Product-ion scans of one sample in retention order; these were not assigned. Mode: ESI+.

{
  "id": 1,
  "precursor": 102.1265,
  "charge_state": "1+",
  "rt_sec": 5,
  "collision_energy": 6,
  "msms": [[100.0741, 12], [100.1087, 9], [102.1266, 999]]
}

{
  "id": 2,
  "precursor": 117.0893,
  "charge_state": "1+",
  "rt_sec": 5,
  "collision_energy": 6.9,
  "msms": [[101.1071, 32], [110.0555, 22], [112.0742, 180], [114.0903, 999], [115.0399, 34], [115.0683, 72], [115.0922, 184], [115.1196, 106], [117.0878, 62]]
}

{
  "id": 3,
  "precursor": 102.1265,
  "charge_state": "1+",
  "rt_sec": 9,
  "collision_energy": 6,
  "msms": [[100.0727, 12], [100.1093, 18], [102.1266, 999]]
}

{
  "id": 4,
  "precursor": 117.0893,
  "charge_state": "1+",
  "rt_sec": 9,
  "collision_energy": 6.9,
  "msms": [[100.1120, 25], [112.1107, 22], [114.0898, 999], [115.0539, 30], [115.0929, 111], [117.0909, 28]]
}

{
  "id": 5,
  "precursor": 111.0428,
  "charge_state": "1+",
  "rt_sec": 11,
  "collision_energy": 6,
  "msms": [[104.0457, 5], [105.0677, 9], [106.0659, 7], [107.0835, 11], [108.0793, 184], [109.0503, 55], [109.0826, 53], [111.0424, 999]]
}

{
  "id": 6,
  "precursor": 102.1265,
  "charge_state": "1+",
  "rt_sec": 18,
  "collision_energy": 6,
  "msms": [[100.0744, 22], [100.1121, 13], [102.1266, 999]]
}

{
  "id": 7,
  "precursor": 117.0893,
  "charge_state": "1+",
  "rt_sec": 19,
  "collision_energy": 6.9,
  "msms": [[106.0625, 43], [112.0744, 103], [114.0898, 999], [115.0919, 108], [115.1217, 98], [117.0884, 33]]
}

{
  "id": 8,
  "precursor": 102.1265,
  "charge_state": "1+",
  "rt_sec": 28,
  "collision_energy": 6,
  "msms": [[100.0213, 7], [100.1110, 14], [102.1264, 999]]
}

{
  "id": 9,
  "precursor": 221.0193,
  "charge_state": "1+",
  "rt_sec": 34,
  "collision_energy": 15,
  "msms": [[107.0596, 32], [113.1057, 35], [114.1000, 44], [115.0846, 40], [122.0951, 43], [124.0852, 41], [125.0692, 41], [129.9983, 44], [134.0946, 82], [140.1176, 38], [146.0939, 56], [148.0830, 43], [158.0940, 44], [159.0451, 81], [160.1094, 262], [161.1142, 37], [217.0472, 35], [217.1008, 99], [217.1674, 999], [218.1703, 126], [218.2092, 102], [221.0177, 58]]
}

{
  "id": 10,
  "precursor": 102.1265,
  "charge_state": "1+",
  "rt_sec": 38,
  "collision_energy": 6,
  "msms": [[100.0751, 19], [102.1266, 999]]
}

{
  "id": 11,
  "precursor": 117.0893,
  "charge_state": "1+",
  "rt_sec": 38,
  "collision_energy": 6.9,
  "msms": [[108.0418, 55], [108.0619, 24], [112.0408, 21], [112.0815, 22], [112.1110, 35], [113.0497, 57], [114.0897, 999], [115.0540, 46], [115.0910, 114], [115.1208, 56]]
}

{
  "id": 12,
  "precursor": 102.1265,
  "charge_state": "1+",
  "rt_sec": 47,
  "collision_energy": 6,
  "msms": [[100.0812, 16], [100.1091, 9], [102.1264, 999]]
}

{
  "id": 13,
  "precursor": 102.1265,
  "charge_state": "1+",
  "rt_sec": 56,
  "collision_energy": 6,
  "msms": [[100.0746, 7], [102.1265, 999]]
}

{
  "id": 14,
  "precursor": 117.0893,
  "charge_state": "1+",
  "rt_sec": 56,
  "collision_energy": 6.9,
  "msms": [[101.0723, 36], [106.0627, 39], [110.0591, 24], [111.0523, 34], [112.1110, 24], [114.0515, 47], [114.0628, 28], [114.0899, 999], [115.0511, 148], [115.0845, 32], [115.1215, 31], [117.0878, 20]]
}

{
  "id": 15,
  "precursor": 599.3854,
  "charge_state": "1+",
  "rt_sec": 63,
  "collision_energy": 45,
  "msms": [[159.0657, 26], [160.0739, 29], [167.0682, 31], [174.0896, 781], [175.0928, 44], [192.0999, 65], [195.0633, 999], [196.0665, 58], [200.1044, 28], [204.0996, 21], [224.1255, 30], [236.1256, 78], [336.1562, 27], [365.1826, 64], [397.2089, 82], [448.1926, 49]]
}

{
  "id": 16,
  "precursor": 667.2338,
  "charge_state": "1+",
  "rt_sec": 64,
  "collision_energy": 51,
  "msms": [[102.0901, 65], [105.0676, 38], [147.1140, 118], [160.0713, 31], [174.0886, 528], [175.0925, 44], [192.0996, 64], [195.0625, 999], [196.0663, 105], [224.1262, 46], [227.1980, 47], [235.0478, 44], [236.1246, 128], [291.1121, 82], [337.0185, 40], [347.1759, 45], [348.1705, 33], [365.1808, 107], [383.1379, 51], [397.2076, 176], [448.1930, 64], [663.4552, 45]]
}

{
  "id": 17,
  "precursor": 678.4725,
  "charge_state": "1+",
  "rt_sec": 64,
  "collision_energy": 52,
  "msms": [[121.0631, 40], [123.1158, 42], [133.0846, 81], [147.0742, 32], [147.1135, 40], [174.0890, 654], [175.0911, 41], [192.0992, 72], [195.0627, 999], [196.0656, 113], [224.1254, 60], [236.1249, 110], [269.0094, 60], [333.1554, 67], [365.1804, 109], [366.1866, 33], [383.1365, 34], [387.1609, 46], [397.2083, 89], [398.2120, 35], [448.1901, 59], [609.2720, 34]]
}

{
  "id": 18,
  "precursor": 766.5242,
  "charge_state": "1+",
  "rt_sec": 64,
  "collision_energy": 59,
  "msms": [[101.0590, 51], [102.0899, 999], [119.0787, 41], [121.0611, 106], [123.1144, 170], [128.1042, 78], [133.0844, 135], [145.0473, 57], [147.0636, 93], [166.1563, 45], [184.1674, 219], [185.1703, 51], [195.0616, 85], [202.1039, 132], [216.1195, 44], [227.1980, 81], [247.2024, 52], [285.1805, 63], [302.1910, 41], [365.1835, 43], [385.2675, 73], [751.5160, 43]]
}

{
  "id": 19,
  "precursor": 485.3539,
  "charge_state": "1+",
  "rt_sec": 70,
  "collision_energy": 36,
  "msms": [[102.0649, 22], [102.0899, 999], [103.0933, 31], [107.0839, 35], [113.1060, 22], [119.0834, 110], [123.1148, 131], [128.1056, 84], [154.1203, 25], [162.0731, 20], [184.1669, 142], [185.1695, 42], [202.1038, 39], [302.1922, 63], [385.2654, 30], [424.2993, 20], [437.1912, 84], [481.2563, 26], [485.3510, 36]]
}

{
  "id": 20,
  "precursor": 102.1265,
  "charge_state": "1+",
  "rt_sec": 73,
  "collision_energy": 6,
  "msms": [[100.0746, 31], [100.1109, 16], [102.1266, 999]]
}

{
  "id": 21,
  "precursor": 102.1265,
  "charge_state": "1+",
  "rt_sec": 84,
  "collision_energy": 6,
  "msms": [[100.0752, 42], [100.1087, 37], [102.1264, 999]]
}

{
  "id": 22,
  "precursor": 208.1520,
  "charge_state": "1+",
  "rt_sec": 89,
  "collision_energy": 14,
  "msms": [[102.0900, 884], [103.0933, 76], [123.1150, 49], [146.1153, 77], [160.1102, 37], [202.1780, 999], [203.1810, 205], [208.1518, 65]]
}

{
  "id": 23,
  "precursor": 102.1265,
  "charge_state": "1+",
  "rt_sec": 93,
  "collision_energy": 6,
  "msms": [[100.0203, 10], [100.0743, 54], [100.1100, 22], [102.1264, 999]]
}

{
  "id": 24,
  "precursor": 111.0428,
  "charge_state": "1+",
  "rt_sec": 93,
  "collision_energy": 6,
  "msms": [[105.0679, 10], [108.0524, 24], [108.0780, 64], [108.9945, 14], [109.0752, 25], [111.0427, 999]]
}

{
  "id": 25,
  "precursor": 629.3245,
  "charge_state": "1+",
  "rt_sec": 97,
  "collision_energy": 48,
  "msms": [[111.0418, 51], [112.8942, 49], [131.0714, 58], [133.0839, 100], [147.1142, 272], [159.0656, 69], [160.0731, 86], [167.0695, 66], [174.0894, 696], [175.0924, 422], [192.1004, 47], [195.0626, 999], [196.0661, 322], [197.0686, 72], [204.0999, 52], [221.0188, 75], [329.0448, 381], [330.0483, 177], [331.0424, 140], [349.1293, 59], [385.1082, 86], [387.1105, 60]]
}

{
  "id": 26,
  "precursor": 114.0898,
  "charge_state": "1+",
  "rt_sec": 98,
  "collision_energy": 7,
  "msms": [[107.0835, 44], [108.0748, 42], [110.0590, 59], [111.0430, 999], [111.0792, 76], [111.0898, 122], [112.0455, 178], [112.0753, 147], [112.1132, 34], [114.0897, 932]]
}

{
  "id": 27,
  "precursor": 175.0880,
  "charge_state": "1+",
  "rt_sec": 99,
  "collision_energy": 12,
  "msms": [[108.0411, 64], [112.0744, 901], [113.0767, 89], [114.0894, 84], [119.0486, 55], [126.0919, 44], [129.1002, 147], [134.0941, 45], [139.1215, 40], [144.1006, 63], [158.0614, 999], [159.0612, 55], [160.0578, 73], [160.0703, 45], [170.1239, 66], [171.1471, 708], [172.0400, 50], [172.1504, 111], [172.1649, 102], [173.0763, 195], [173.1035, 69], [175.0871, 137]]
}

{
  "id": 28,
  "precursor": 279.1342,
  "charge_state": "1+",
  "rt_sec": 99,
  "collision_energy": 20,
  "msms": [[100.0744, 34], [102.0895, 172], [106.0845, 274], [107.0876, 29], [121.0294, 41], [152.9874, 26], [154.0303, 36], [160.1316, 277], [202.0869, 46], [221.0186, 31], [235.0564, 30], [242.2447, 83], [254.2460, 24], [256.2603, 121], [257.2631, 29], [272.1461, 26], [274.2708, 999], [275.2743, 152], [276.0846, 23], [276.2761, 25], [277.1187, 35], [279.1338, 312]]
}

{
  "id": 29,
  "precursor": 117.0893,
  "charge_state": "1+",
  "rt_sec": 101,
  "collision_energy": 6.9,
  "msms": [[100.1096, 20], [100.9921, 52], [101.1041, 49], [103.0505, 59], [107.0295, 34], [107.0831, 29], [111.0406, 95], [112.0728, 105], [113.1125, 34], [114.0367, 22], [114.0903, 999], [114.1256, 139], [115.0131, 25], [115.0509, 64], [115.0914, 35], [115.1226, 229]]
}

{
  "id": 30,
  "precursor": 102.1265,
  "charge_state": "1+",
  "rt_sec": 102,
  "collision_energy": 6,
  "msms": [[100.0737, 6], [102.1266, 999]]
}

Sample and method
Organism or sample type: Homo sapiens
Mass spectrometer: Agilent 6550 QTOF
Material: follicular fluid
Method: HILIC positive mode
Sample: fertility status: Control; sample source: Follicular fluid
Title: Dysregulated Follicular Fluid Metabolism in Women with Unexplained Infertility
